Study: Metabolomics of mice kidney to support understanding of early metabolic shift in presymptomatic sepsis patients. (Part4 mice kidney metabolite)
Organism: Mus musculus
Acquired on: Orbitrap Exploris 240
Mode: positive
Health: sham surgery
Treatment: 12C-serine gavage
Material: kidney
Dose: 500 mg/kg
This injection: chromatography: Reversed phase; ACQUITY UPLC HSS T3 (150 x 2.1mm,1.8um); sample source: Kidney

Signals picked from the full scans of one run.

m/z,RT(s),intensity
402.358,603,2.0e6
485.811,607,2.4e6
294.920,607,2.1e6
87.080,617,2.7e7
251.047,617,6.1e6
87.080,623,2.7e7
73.065,629,6.1e6
101.096,631,5.2e6
325.235,640,5.6e6
303.253,640,2.2e6
87.080,640,2.7e7
73.065,644,6.5e6
101.096,663,5.3e6
87.080,664,2.8e7
391.284,667,3.0e6
275.258,672,2.2e6
73.065,673,6.7e6
87.080,682,2.7e7
101.096,682,5.3e6
73.065,696,6.4e6
682.290,704,2.2e6
101.096,705,5.3e6
73.065,711,6.8e6
440.410,715,4.5e6
101.096,729,5.3e6
256.264,732,4.1e6
73.065,738,6.2e6
87.080,740,2.8e7
353.266,746,3.2e6
73.065,756,6.5e6
101.096,761,5.3e6
73.065,771,6.5e6
353.266,781,4.5e7
331.284,781,3.0e7
313.274,781,1.5e7
348.311,781,6.2e6
683.544,781,4.5e6
369.240,781,3.7e6
87.080,782,2.9e7
101.096,782,5.5e6
73.065,784,6.9e6
72.081,786,4.5e6
101.096,787,5.2e6
73.065,795,6.1e6
72.081,800,4.8e6
73.065,802,6.2e6
73.065,804,6.3e6
101.096,805,5.3e6
72.081,806,4.3e6
72.081,812,4.6e6
73.065,827,6.3e6
87.080,831,2.7e7
101.096,835,5.2e6
101.096,839,5.1e6
73.065,840,6.2e6
101.096,846,5.3e6
101.096,849,5.4e6
73.065,851,6.4e6
485.811,854,4.4e6
503.822,854,2.6e6
163.977,855,3.4e6
485.811,858,5.5e7
503.822,858,2.9e7
471.796,858,1.5e7
470.812,858,1.1e7
483.816,858,1.1e7
294.920,858,9.2e6
453.785,858,7.7e6
517.838,858,7.4e6
489.806,858,7.1e6
488.822,858,5.1e6
163.977,858,4.9e6
469.800,858,3.0e6
485.811,863,5.5e6
503.822,863,2.9e6
73.065,868,6.3e6
101.096,872,5.2e6
312.326,879,2.6e6
73.065,890,6.4e6
101.096,890,5.3e6
